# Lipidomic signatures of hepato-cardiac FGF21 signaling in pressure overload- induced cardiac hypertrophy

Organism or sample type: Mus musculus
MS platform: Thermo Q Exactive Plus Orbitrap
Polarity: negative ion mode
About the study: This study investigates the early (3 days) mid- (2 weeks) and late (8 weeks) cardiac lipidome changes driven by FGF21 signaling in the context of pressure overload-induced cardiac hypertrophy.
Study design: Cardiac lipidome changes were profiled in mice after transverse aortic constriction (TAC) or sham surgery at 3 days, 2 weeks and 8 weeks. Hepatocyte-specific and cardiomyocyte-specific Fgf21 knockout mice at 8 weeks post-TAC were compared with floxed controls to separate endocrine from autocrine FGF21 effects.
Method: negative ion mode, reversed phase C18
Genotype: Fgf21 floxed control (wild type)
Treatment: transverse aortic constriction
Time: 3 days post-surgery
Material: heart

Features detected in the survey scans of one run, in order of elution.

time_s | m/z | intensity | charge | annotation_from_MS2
350 | 736.493 | 8.9e5 | 1 | C41H72NO8P [M-H]-
354 | 876.577 | 3.4e6 | 1 |
354 | 846.530 | 1.6e6 | 1 | C47H77NO10P-
354 | 763.561 | 1.3e6 | 1 |
354 | 760.493 | 9.7e5 | 1 | C43H72NO8P [M-H]-
354 | 834.567 | 3.7e5 | 1 |
356 | 718.483 | 1.3e6 | 1 | C41H70NO7P [M-H]-
356 | 258.901 | 4.2e5 | - |
357 | 862.561 | 2.2e6 | 1 | PC 39:7, C47H80NO8P [M+HCOO]-
357 | 174.955 | 4.6e5 | - |
358 | 200.858 | 1.3e6 | - |
360 | 745.504 | 9.0e6 | 1 | PG 34:2, C40H75O10P [M-H]-
362 | 858.566 | 2.5e6 | 1 |
363 | 748.493 | 1.1e6 | 1 |
364 | 826.562 | 2.0e7 | 1 |
364 | 812.546 | 9.8e5 | 1 |
367 | 712.493 | 3.6e5 | 1 | PE 34:3, C39H72NO8P [M-H]-
369 | 744.499 | 8.9e5 | - |
370 | 871.535 | 5.8e5 | 1 | PI 37:4, C46H81O13P [M-H]-
372 | 812.525 | 2.3e6 | 1 | C47H76NO8P [M-H]-
372 | 762.509 | 5.6e6 | 1 |
374 | 736.493 | 1.0e6 | 1 | PE 36:5, C41H72NO8P [M-H]-
376 | 860.583 | 6.2e5 | 1 |
376 | 838.561 | 4.1e5 | 1 | PC 37:5, C45H80NO8P [M+HCOO]-
378 | 200.858 | 2.8e6 | - |
378 | 258.901 | 8.3e5 | - |
378 | 201.858 | 5.4e5 | - |
378 | 342.856 | 7.2e5 | - |
378 | 212.910 | 5.8e5 | - |
379 | 788.545 | 1.0e6 | 1 |
379 | 888.450 | 7.2e5 | - |
379 | 874.434 | 6.4e5 | - |
379 | 341.858 | 4.9e5 | - |
379 | 862.435 | 3.8e5 | - |
379 | 820.551 | 3.6e5 | 1 | C46H79NO9P-
381 | 158.974 | 9.1e6 | 1 |
381 | 788.525 | 8.7e6 | 1 | PE 40:7, C45H76NO8P [M-H]-
381 | 774.509 | 7.2e6 | 1 |
381 | 773.535 | 6.2e6 | 1 | PG 36:2, C42H79O10P [M-H]-
381 | 485.273 | 3.2e6 | - |
381 | 745.503 | 2.5e6 | 1 |
381 | 822.530 | 2.0e6 | 1 |
381 | 159.974 | 1.1e6 | - |
381 | 787.540 | 7.7e5 | - |
381 | 937.454 | 7.2e5 | 1 |
381 | 156.980 | 4.9e5 | - |
381 | 800.525 | 4.7e5 | - |
381 | 923.438 | 4.4e5 | 1 |
381 | 846.530 | 4.2e5 | 1 |
383 | 514.276 | 3.9e6 | 1 |
383 | 744.498 | 1.7e6 | - |
383 | 733.503 | 9.2e5 | 1 | PG 33:1, C39H75O10P [M-H]-
383 | 802.540 | 6.3e5 | 1 |
383 | 964.537 | 5.0e5 | 1 |
383 | 694.482 | 4.6e5 | 1 |
385 | 747.567 | 1.2e7 | 1 |
385 | 804.519 | 3.3e6 | - |
386 | 806.527 | 5.5e5 | - |
387 | 850.561 | 2.9e8 | 1 | PC 38:6, C46H80NO8P [M+HCOO]-
387 | 840.534 | 5.7e5 | 1 |
388 | 790.540 | 2.2e6 | 1 |
389 | 999.491 | 3.9e5 | - |
390 | 805.522 | 1.8e6 | - |
390 | 904.513 | 3.8e5 | - |
391 | 738.509 | 4.7e6 | 1 |
392 | 770.514 | 4.3e7 | 1 |
394 | 870.439 | 8.7e5 | 1 |
395 | 750.530 | 2.1e6 | 1 | PC 30:0, C38H76NO8P [M+HCOO]-
395 | 919.443 | 4.7e5 | 1 |
395 | 909.551 | 8.3e6 | 1 |
398 | 830.535 | 1.4e6 | 1 |
402 | 876.577 | 3.1e7 | 1 | PC 40:7, C48H82NO8P [M+HCOO]-
402 | 744.498 | 7.6e5 | - |
403 | 879.586 | 1.0e6 | 1 |
406 | 773.582 | 2.1e6 | 1 |
406 | 193.926 | 3.8e5 | - |
410 | 776.545 | 4.0e6 | 1 |
410 | 200.858 | 6.0e5 | - |
410 | 186.103 | 4.8e5 | - |
411 | 790.540 | 5.4e5 | 1 |
412 | 732.498 | 1.0e6 | 1 |
413 | 934.455 | 5.3e5 | 1 |
415 | 892.536 | 1.8e6 | 1 |
415 | 911.438 | 5.1e5 | 1 |
415 | 834.530 | 3.8e7 | 1 | PS 40:6, C46H78NO10P [M-H]-
417 | 902.592 | 8.9e5 | 1 | PC 42:8, C50H84NO8P [M+HCOO]-
418 | 759.519 | 4.0e5 | 1 | PG 35:2, C41H77O10P [M-H]-
419 | 826.562 | 7.4e7 | 1 |
419 | 767.542 | 3.9e5 | - |
419 | 865.442 | 3.8e5 | - |
420 | 862.434 | 7.5e6 | 1 |
420 | 766.540 | 5.4e5 | - |
421 | 762.509 | 2.2e8 | 1 |
421 | 860.440 | 4.4e5 | - |
425 | 885.550 | 1.1e8 | 1 |
426 | 746.514 | 1.1e6 | - |
426 | 985.476 | 1.0e6 | 1 |
426 | 758.514 | 4.4e5 | - |
427 | 821.535 | 2.1e6 | 1 |
428 | 852.577 | 2.4e7 | 1 | PC 38:5, C46H82NO8P [M+HCOO]-
429 | 720.498 | 1.3e6 | - |
431 | 721.503 | 1.1e6 | 1 |
431 | 911.566 | 3.8e6 | 1 |
431 | 749.582 | 1.7e6 | 1 | SM 34:0;O2, C39H81N2O6P [M+HCOO]-
431 | 864.577 | 1.4e6 | 1 | PC 39:6, C47H82NO8P [M+HCOO]-
434 | 772.530 | 8.4e5 | 1 | C45H76NO7P [M-H]-
434 | 788.525 | 1.9e8 | 1 | PE 40:7, C45H76NO8P [M-H]-
434 | 888.450 | 6.2e6 | 1 |
435 | 937.454 | 3.9e5 | - |
436 | 818.535 | 5.1e5 | - |
438 | 834.566 | 4.9e7 | 1 |
438 | 802.561 | 8.0e7 | 1 |
438 | 742.541 | 6.2e5 | 1 |
438 | 774.545 | 4.7e5 | 1 |
439 | 878.593 | 1.2e6 | 1 | PC 40:6, C48H84NO8P [M+HCOO]-
440 | 747.520 | 7.0e7 | 1 | PG 34:1, C40H77O10P [M-H]-
440 | 861.551 | 1.1e7 | 1 | PI 36:2, C45H83O13P [M-H]-
441 | 847.444 | 1.4e6 | 1 |
446 | 752.550 | 5.6e5 | 1 |
447 | 810.530 | 2.1e6 | 1 |
448 | 722.514 | 1.1e6 | 1 |
448 | 761.582 | 1.0e6 | 1 |
450 | 864.577 | 8.8e6 | 1 | PC 39:6, C47H82NO8P [M+HCOO]-
450 | 860.582 | 6.2e6 | 1 | C49H83NO9P-
450 | 836.546 | 1.0e6 | - |
451 | 828.578 | 3.4e7 | 1 |
451 | 814.541 | 2.3e6 | 1 | C47H78NO8P [M-H]-
453 | 838.434 | 7.1e5 | 1 |
453 | 837.550 | 5.6e5 | - |
453 | 738.510 | 2.4e7 | 1 |
455 | 887.438 | 4.2e5 | - |
455 | 848.546 | 5.7e6 | 1 |
458 | 764.545 | 1.2e6 | 1 |
461 | 797.535 | 4.6e5 | 1 |
461 | 836.582 | 2.1e7 | 1 |
464 | 159.974 | 4.4e5 | - |
465 | 786.530 | 1.5e6 | - | PS 36:2, C42H78NO10P [M-H]-
465 | 913.454 | 7.5e5 | 1 |
465 | 186.103 | 4.4e5 | - |
467 | 764.525 | 3.0e7 | 1 | PE 38:5, C43H76NO8P [M-H]-
467 | 776.525 | 1.7e6 | 1 |
467 | 864.450 | 1.2e6 | 1 |
468 | 787.534 | 6.5e5 | - |
468 | 878.593 | 9.9e5 | 1 |
470 | 787.598 | 4.0e5 | 1 |
471 | 852.577 | 5.1e6 | 1 | PC 38:5, C46H82NO8P [M+HCOO]-
471 | 862.598 | 3.0e6 | 1 |
474 | 814.434 | 6.4e5 | 1 |
475 | 714.509 | 9.1e6 | - |
475 | 810.566 | 5.9e6 | 1 | C44H80NO7P [M+HCOO]-
475 | 790.540 | 2.4e6 | 1 | PE 40:6, C45H78NO8P [M-H]-
475 | 200.858 | 4.9e5 | - |
475 | 791.565 | 4.1e5 | 1 |
476 | 1462.029 | 4.7e5 | - |
477 | 715.512 | 3.9e6 | 1 |
477 | 790.561 | 8.2e5 | - |
478 | 895.443 | 6.9e5 | - |
479 | 887.566 | 6.4e6 | 1 |
479 | 1463.032 | 5.3e5 | 1 |
479 | 911.566 | 3.8e5 | 1 |
480 | 746.514 | 2.5e8 | 1 |
480 | 1494.033 | 4.4e6 | 1 |
481 | 846.439 | 1.8e7 | 1 |
482 | 844.444 | 1.0e6 | 1 |
484 | 896.445 | 4.0e5 | - |
488 | 776.524 | 1.7e7 | 1 |
488 | 840.577 | 1.9e6 | 1 |
488 | 876.449 | 1.2e6 | 1 |
488 | 848.581 | 4.2e5 | 1 |
489 | 854.593 | 1.0e6 | - | PC 38:4, C46H84NO8P [M+HCOO]-
489 | 159.974 | 5.1e5 | - |
490 | 740.525 | 1.0e7 | 1 | PE 36:3, C41H76NO8P [M-H]-
490 | 840.450 | 8.4e5 | 1 |
492 | 872.455 | 1.2e7 | 1 |
492 | 824.546 | 1.5e6 | 1 |
492 | 855.596 | 6.6e5 | - |
492 | 875.462 | 5.4e5 | - |
492 | 900.570 | 5.1e5 | - |
492 | 772.530 | 1.1e8 | 1 | C45H75NO7P-
493 | 803.544 | 4.4e5 | - |
494 | 874.460 | 2.2e6 | - |
494 | 899.567 | 1.1e6 | - | PI 39:4, C48H85O13P [M-H]-
495 | 870.461 | 5.5e5 | - |
496 | 200.858 | 1.2e6 | - |
496 | 802.540 | 9.8e5 | - | PE 41:7, C46H78NO8P [M-H]-
496 | 866.593 | 5.0e5 | 1 | PC 39:5, C47H84NO8P [M+HCOO]-
498 | 258.901 | 4.0e5 | - |
498 | 159.974 | 5.6e5 | - |
499 | 921.459 | 1.1e6 | 1 |
502 | 786.567 | 3.5e6 | 1 | C43H81NO9P-
503 | 748.530 | 6.2e6 | 1 | C43H76NO7P [M-H]-
503 | 812.583 | 2.0e6 | 1 | C44H82NO7P [M+HCOO]-
503 | 836.547 | 4.5e5 | - |
504 | 813.550 | 4.2e5 | 1 |
505 | 764.525 | 5.5e6 | 1 | PE 38:5, C43H76NO8P [M-H]-
506 | 812.547 | 7.9e5 | - |
509 | 838.598 | 4.0e6 | 1 |
509 | 848.582 | 1.2e6 | 1 |
509 | 816.578 | 3.2e6 | 1 |
511 | 186.103 | 4.9e5 | - |
514 | 762.538 | 4.0e5 | 1 |
515 | 854.593 | 1.4e6 | 1 |
516 | 798.545 | 9.1e5 | - |
516 | 774.546 | 2.0e6 | 1 |
517 | 1027.523 | 3.9e5 | - |
518 | 799.550 | 7.6e5 | 1 |
519 | 832.551 | 1.4e6 | 1 |
519 | 878.593 | 2.2e8 | 1 |
519 | 818.572 | 1.4e6 | 1 | C47H82NO8P [M-H]-
519 | 777.605 | 6.7e5 | 1 |
520 | 775.598 | 4.9e6 | - | SM 36:1;O2, C41H83N2O6P [M+HCOO]-
521 | 868.565 | 4.1e5 | 1 |
522 | 722.514 | 4.2e7 | 1 | C41H74NO7P [M-H]-
522 | 776.601 | 2.4e6 | - |
522 | 788.581 | 1.0e6 | - |
522 | 871.446 | 3.6e5 | - |
523 | 822.439 | 4.7e5 | 1 |
524 | 789.586 | 4.9e5 | 1 |
526 | 790.540 | 5.6e6 | - |
526 | 904.608 | 1.4e6 | - |
528 | 752.524 | 2.6e6 | 1 | PE 37:4, C42H76NO8P [M-H]-
529 | 748.530 | 3.0e7 | 1 | C43H76NO7P [M-H]-
529 | 905.612 | 8.9e5 | 1 |
529 | 848.455 | 6.7e5 | 1 |
529 | 159.974 | 3.7e5 | - |
530 | 766.540 | 8.0e5 | 1 |
531 | 778.562 | 3.6e7 | 1 |
531 | 836.582 | 3.8e5 | 1 |
533 | 760.529 | 2.3e6 | 1 | C44H76NO7P [M-H]-
533 | 897.458 | 5.1e5 | 1 |
535 | 814.598 | 3.7e5 | - |
536 | 186.103 | 4.2e5 | 1 |
542 | 159.974 | 4.4e5 | - |
542 | 774.546 | 5.2e6 | 1 | C45H78NO7P [M-H]-
547 | 801.614 | 4.8e6 | 1 |
547 | 698.514 | 1.1e7 | 1 |
547 | 159.974 | 5.4e5 | - |
547 | 798.440 | 3.6e5 | 1 |
548 | 804.577 | 8.0e7 | 1 |
548 | 847.442 | 4.3e5 | 1 |
549 | 744.557 | 6.1e5 | 1 |
550 | 728.525 | 6.0e5 | - | PE 35:2, C40H76NO8P [M-H]-
550 | 953.506 | 4.1e5 | - |
551 | 818.571 | 4.6e5 | 1 |
553 | 750.545 | 1.3e6 | 1 |
553 | 582.511 | 3.6e6 | 1 |
556 | 760.530 | 7.5e6 | 1 | C44H76NO7P [M-H]-
561 | 724.530 | 1.8e6 | 1 | C41H76NO7P [M-H]-
565 | 854.592 | 4.9e7 | 1 | PC 38:4, C46H84NO8P [M+HCOO]-
573 | 890.465 | 8.5e6 | 1 |
575 | 790.541 | 3.9e8 | 1 | C45H78NO8P [M-H]-
576 | 888.472 | 5.2e5 | 1 |
577 | 880.608 | 7.0e6 | 1 |
577 | 893.472 | 4.6e5 | - |
579 | 788.546 | 1.6e6 | 1 |
580 | 816.556 | 7.2e6 | 1 | PE 42:7, C47H80NO8P [M-H]-
581 | 774.545 | 4.7e5 | - |
581 | 200.858 | 4.4e5 | - |
582 | 749.533 | 1.7e6 | 1 |
582 | 608.527 | 9.5e5 | 1 | C37H70NO5-
582 | 690.509 | 7.7e5 | 1 | PE 32:0, C37H74NO8P [M-H]-
583 | 939.470 | 8.8e5 | 1 |
584 | 892.609 | 5.4e5 | 1 |
585 | 748.530 | 2.7e6 | - | C43H76NO7P [M-H]-
589 | 775.551 | 2.6e6 | 1 | PG 36:1, C42H81O10P [M-H]-
589 | 979.523 | 4.1e5 | - |
590 | 862.598 | 3.1e6 | 1 | C48H84NO7P [M+HCOO]-
590 | 725.533 | 3.5e5 | 1 |
591 | 830.594 | 5.1e7 | 1 | PC 36:2, C44H84NO8P [M+HCOO]-
593 | 724.530 | 8.0e5 | - |
596 | 857.612 | 7.8e5 | 1 |
596 | 716.525 | 4.2e6 | 1 | PE 34:1, C39H76NO8P [M-H]-
598 | 856.609 | 1.4e6 | - | PC 38:3, C46H86NO8P [M+HCOO]-
604 | 736.530 | 6.6e5 | 1 |
604 | 159.974 | 4.2e5 | - |
606 | 915.470 | 9.0e5 | 1 |
607 | 892.609 | 4.3e6 | 1 | PC 41:6, C49H86NO8P [M+HCOO]-
607 | 789.614 | 1.6e6 | - | SM 37:1;O2, C42H85N2O6P [M+HCOO]-
609 | 790.617 | 7.4e5 | - |
611 | 762.567 | 3.9e5 | - |
612 | 762.546 | 4.1e5 | 1 |
613 | 766.541 | 1.4e8 | 1 |
613 | 866.465 | 8.1e6 | 1 |
615 | 864.471 | 3.9e5 | 1 |
615 | 869.473 | 4.2e5 | - |
618 | 584.527 | 4.1e5 | 1 |
618 | 914.471 | 3.7e5 | - |
620 | 892.482 | 6.9e5 | 1 |
621 | 792.556 | 1.5e7 | 1 | PE 40:5, C45H80NO8P [M-H]-
623 | 941.485 | 5.0e5 | 1 |
627 | 864.614 | 1.4e6 | 1 | C49H87NO9P-
628 | 200.858 | 1.2e6 | - |
628 | 258.901 | 4.0e5 | - |
628 | 804.557 | 1.7e6 | 1 | PE 41:6, C46H80NO8P [M-H]-
630 | 342.856 | 4.3e5 | - |
631 | 788.583 | 3.1e6 | 1 |
631 | 906.625 | 8.7e5 | 1 | PC 42:6, C50H88NO8P [M+HCOO]-
631 | 819.597 | 6.5e5 | - |
634 | 818.593 | 1.3e6 | - |
636 | 880.609 | 4.6e6 | 1 |
636 | 815.630 | 8.7e5 | 1 | SM 39:2;O2, C44H87N2O6P [M+HCOO]-
636 | 891.469 | 6.1e5 | 1 |
638 | 159.974 | 4.6e5 | - |
639 | 764.583 | 1.3e6 | 1 |
640 | 742.541 | 2.5e7 | 1 |
641 | 856.608 | 3.2e6 | 1 | PC 38:3, C46H86NO8P [M+HCOO]-
641 | 842.465 | 1.8e6 | 1 |
644 | 750.545 | 2.3e6 | 1 |
644 | 876.476 | 2.4e6 | 1 |
644 | 596.527 | 1.6e6 | 1 |
644 | 768.558 | 7.2e5 | 1 | PE 38:3, C43H80NO8P [M-H]-
644 | 872.477 | 6.0e5 | 1 |
644 | 159.974 | 4.8e5 | - |
645 | 874.470 | 1.2e7 | - |
645 | 774.546 | 1.3e8 | 1 | C45H77NO7P-
647 | 875.473 | 7.1e6 | - |
650 | 780.555 | 6.0e5 | 1 |
651 | 800.561 | 3.0e6 | 1 |
652 | 923.475 | 9.2e5 | 1 |
652 | 904.482 | 4.3e5 | 1 |
652 | 581.527 | 4.0e5 | 1 |
655 | 804.557 | 1.1e7 | 1 | PE 41:6, C46H80NO8P [M-H]-
655 | 953.486 | 4.7e5 | 1 |
661 | 790.598 | 1.5e6 | - |
661 | 868.609 | 1.2e6 | 1 | PC 39:4, C47H86NO8P [M+HCOO]-
663 | 791.602 | 6.9e5 | - |
667 | 674.514 | 5.1e5 | - |
669 | 258.901 | 1.3e6 | - |
670 | 215.845 | 4.4e5 | - |
670 | 199.850 | 4.0e5 | 1 |
675 | 258.901 | 1.3e6 | 1 |
675 | 752.562 | 4.1e5 | 1 |
676 | 200.858 | 3.9e6 | - |
676 | 201.858 | 8.9e5 | - |
676 | 780.556 | 6.2e5 | 1 |
676 | 776.562 | 5.0e6 | 1 | C45H80NO7P [M-H]-
676 | 198.864 | 4.2e5 | - |
684 | 941.485 | 7.8e5 | - |
685 | 792.557 | 1.7e7 | 1 | PE 40:5, C45H80NO8P [M-H]-
685 | 700.530 | 3.7e6 | 1 | C39H76NO7P [M-H]-
686 | 942.488 | 4.2e5 | - |
688 | 768.556 | 3.5e6 | 1 | PE 38:3, C43H80NO8P [M-H]-
690 | 844.609 | 1.1e6 | 1 | PC 37:2, C45H86NO8P [M+HCOO]-
690 | 258.901 | 1.1e6 | - |
691 | 736.572 | 3.6e5 | 1 |
698 | 750.546 | 1.7e7 | 1 | C43H78NO7P [M-H]-
698 | 882.624 | 1.2e6 | 1 |
698 | 899.475 | 9.1e5 | 1 |
699 | 850.471 | 1.0e6 | 1 |
702 | 803.630 | 2.2e7 | 1 | SM 38:1;O2, C43H87N2O6P [M+HCOO]-
702 | 829.645 | 7.2e5 | 1 | SM 40:2;O2, C45H89N2O6P [M+HCOO]-
702 | 159.974 | 6.8e5 | - |
703 | 906.625 | 1.5e6 | 1 | PC 42:6, C50H88NO8P [M+HCOO]-
704 | 782.563 | 4.3e5 | - |
706 | 876.487 | 6.0e5 | 1 |
706 | 776.562 | 1.0e7 | 1 | C45H80NO7P [M-H]-
706 | 780.556 | 3.5e6 | 1 |
706 | 925.490 | 7.0e5 | 1 |
710 | 816.614 | 4.3e5 | 1 |
714 | 788.562 | 3.8e5 | 1 |
716 | 806.593 | 8.0e6 | 1 |
718 | 200.858 | 1.1e6 | - |
718 | 342.856 | 5.0e5 | - |
719 | 258.901 | 3.6e5 | - |
724 | 818.572 | 5.0e5 | 1 |
730 | 726.546 | 7.4e6 | 1 | C41H78NO7P [M-H]-
730 | 855.661 | 3.8e6 | 1 | SM 42:3;O2, C47H91N2O6P [M+HCOO]-
733 | 875.474 | 4.8e5 | 1 |
733 | 752.561 | 8.7e5 | 1 |
736 | 832.609 | 2.0e7 | 1 |
736 | 829.646 | 5.6e6 | 1 | SM 40:2;O2, C45H89N2O6P [M+HCOO]-
737 | 756.556 | 5.0e5 | 1 |
741 | 778.577 | 8.1e5 | 1 | C45H82NO7P [M-H]-
743 | 788.561 | 1.4e6 | 1 | C46H80NO7P [M-H]-
747 | 724.520 | 1.1e6 | 1 |
748 | 794.572 | 2.6e6 | 1 | PE 40:4, C45H82NO8P [M-H]-
748 | 610.542 | 2.4e6 | 1 |
749 | 186.103 | 5.7e5 | - |
754 | 818.572 | 2.8e6 | 1 | PE 42:6, C47H82NO8P [M-H]-
759 | 258.901 | 1.1e6 | - |
760 | 882.625 | 3.9e5 | 1 | PC 40:4, C48H88NO8P [M+HCOO]-
765 | 729.565 | 4.1e5 | 1 |
766 | 718.541 | 1.9e6 | 1 | PE 34:0, C39H78NO8P [M-H]-
767 | 728.562 | 9.5e5 | - |
770 | 200.858 | 3.4e6 | - |
770 | 201.858 | 8.2e5 | 1 |
773 | 215.845 | 4.4e5 | - |
773 | 198.864 | 3.9e5 | - |
773 | 258.901 | 1.2e6 | - |
773 | 199.850 | 4.7e5 | - |
778 | 776.561 | 1.4e6 | 1 | C45H80NO7P [M-H]-
780 | 800.627 | 4.1e5 | 1 |
780 | 636.558 | 5.7e6 | 1 |
780 | 653.548 | 6.1e5 | 1 |
781 | 750.535 | 1.6e6 | 1 |
782 | 752.561 | 1.1e6 | 1 |
782 | 805.645 | 8.3e5 | 1 |
783 | 806.572 | 1.0e6 | 1 |
783 | 812.582 | 3.7e5 | 1 |
784 | 744.557 | 2.4e7 | 1 |
